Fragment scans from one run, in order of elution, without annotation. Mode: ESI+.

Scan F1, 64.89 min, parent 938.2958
w, below 10% at m/z 207.0089, 267.0377, 312.1142, 313.0773, 355.0135, 355.9861, 357.1406, 371.1450, 372.0846, 373.0315, 385.0724, 429.1071, 445.1605, 446.1590, 447.0712, 607.2338, 609.1913, 639.4959, 683.2263, 919.7899, 920.8483.
m, 10-30% at m/z 238.0309, 239.0041, 311.0687.
vs, above 70% of base peak at m/z 237.0286.

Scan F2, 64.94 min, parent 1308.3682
w, below 10% at m/z 325.0037, 340.9499, 342.0151, 429.2202, 430.2442, 505.2794, 577.2482, 596.7609, 666.4944, 760.5830, 814.1044, 815.1831, 921.7335, 952.8140, 991.4458, 1034.7898, 1126.8853, 1249.8521, 1279.5229.
m, 10-30% at m/z 355.0056, 503.0341.
s, 30-70% at m/z 1274.5148.
vs, above 70% of base peak at m/z 1260.1176.

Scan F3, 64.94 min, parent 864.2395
w, below 10% at m/z 190.8573, 192.9902, 248.9570, 252.9754, 264.9689, 295.1061, 369.1428, 475.1568, 503.0399, 548.9198, 550.5353, 562.9202, 564.5453, 576.5530, 589.5194, 590.5138, 592.5104, 680.7307, 723.5730, 845.8473, 846.6890.
m, 10-30% at m/z 183.9634, 220.9663, 327.0547, 400.9515, 429.0152, 489.0430, 681.5603.
s, 30-70% at m/z 206.9162, 266.9546, 340.9694, 354.9860, 415.0023.
vs, above 70% of base peak at m/z 280.9504, 804.5745, 805.5500.

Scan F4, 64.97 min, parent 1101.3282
w, below 10% at m/z 163.0592, 223.0621, 311.0952.
m, 10-30% at m/z 238.0775, 239.0740.
vs, above 70% of base peak at m/z 237.0773.

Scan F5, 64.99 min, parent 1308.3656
w, below 10% at m/z 267.1168, 281.1861, 370.2785, 415.0247, 445.1111, 577.0953, 734.4188, 881.9629, 923.8483, 1248.0056, 1257.0726, 1263.8253, 1289.8960.
m, 10-30% at m/z 341.1101, 355.0711, 502.9963, 1258.1873, 1290.6080.
s, 30-70% at m/z 429.0271, 1273.1716.
vs, above 70% of base peak at m/z 1259.2834.

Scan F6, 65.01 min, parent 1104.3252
w, below 10% at m/z 149.0433, 163.0587, 223.0614, 224.0618, 225.0572, 240.0754, 311.0929, 502.9347, 573.0093.
s, 30-70% at m/z 238.0779, 239.0739.
vs, above 70% of base peak at m/z 237.0775.

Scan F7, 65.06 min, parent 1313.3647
w, below 10% at m/z 324.9197, 327.1293, 355.0273, 356.7127, 358.0997, 504.0822, 1277.6904, 1278.3053, 1295.2811.
s, 30-70% at m/z 1264.2134.
vs, above 70% of base peak at m/z 1313.3716.

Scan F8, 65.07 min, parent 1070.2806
w, below 10% at m/z 266.9879, 341.0733, 385.1385, 459.2271, 503.1128, 533.1901, 607.2416, 681.2745, 744.5579, 745.2262, 755.2212, 1038.2157.
m, 10-30% at m/z 281.1392, 311.0727, 355.1250, 371.0735, 429.0961, 445.1526.
vs, above 70% of base peak at m/z 237.0603.

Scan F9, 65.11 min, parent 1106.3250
w, below 10% at m/z 104.9340, 155.0233, 210.8639, 225.0550, 239.1774, 241.0773, 299.0389, 306.2717, 307.9804, 419.3781, 597.4864, 625.3421, 637.5276, 692.7722, 755.2485, 815.9551, 816.9114, 842.8195, 1015.5805, 1076.2914.
m, 10-30% at m/z 240.0754.
s, 30-70% at m/z 238.0782, 239.0737.
vs, above 70% of base peak at m/z 237.0774.

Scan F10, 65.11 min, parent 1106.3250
w, below 10% at m/z 833.2394, 1055.4163.
m, 10-30% at m/z 1056.4180.
vs, above 70% of base peak at m/z 1057.2515.

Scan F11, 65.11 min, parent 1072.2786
m, 10-30% at m/z 223.0613, 238.0782, 239.0743, 672.6119.
vs, above 70% of base peak at m/z 237.0775.

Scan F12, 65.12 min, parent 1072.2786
w, below 10% at m/z 268.9905, 282.1971, 311.9716, 313.1061, 326.9198, 341.0350, 356.9586, 385.0454, 386.0970, 431.0756, 445.4014, 459.0714, 460.1908, 461.0972, 503.0813, 505.2113, 533.1535, 535.1428, 608.2208, 681.1604, 683.2029, 746.1570, 747.2539, 756.1077, 1053.8241.
m, 10-30% at m/z 239.1100, 280.9604, 311.0399, 355.0539, 356.0683, 371.0343, 372.1317, 373.2024, 429.0442.
s, 30-70% at m/z 238.0237.
vs, above 70% of base peak at m/z 237.0530.

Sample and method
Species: Mus musculus
Preparation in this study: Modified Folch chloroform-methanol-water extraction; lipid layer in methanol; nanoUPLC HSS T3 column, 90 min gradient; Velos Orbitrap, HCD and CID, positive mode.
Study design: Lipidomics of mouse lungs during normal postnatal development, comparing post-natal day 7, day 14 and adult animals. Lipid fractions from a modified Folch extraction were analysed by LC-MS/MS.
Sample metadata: method: LC-MS/MS lipidomics, HSS T3 column, Velos Orbitrap, positive mode; material: lung; strain: C57BL/6J
Dataset: Lipidomics reveals dramatic lipid compositional changes in the maturing postnatal lung
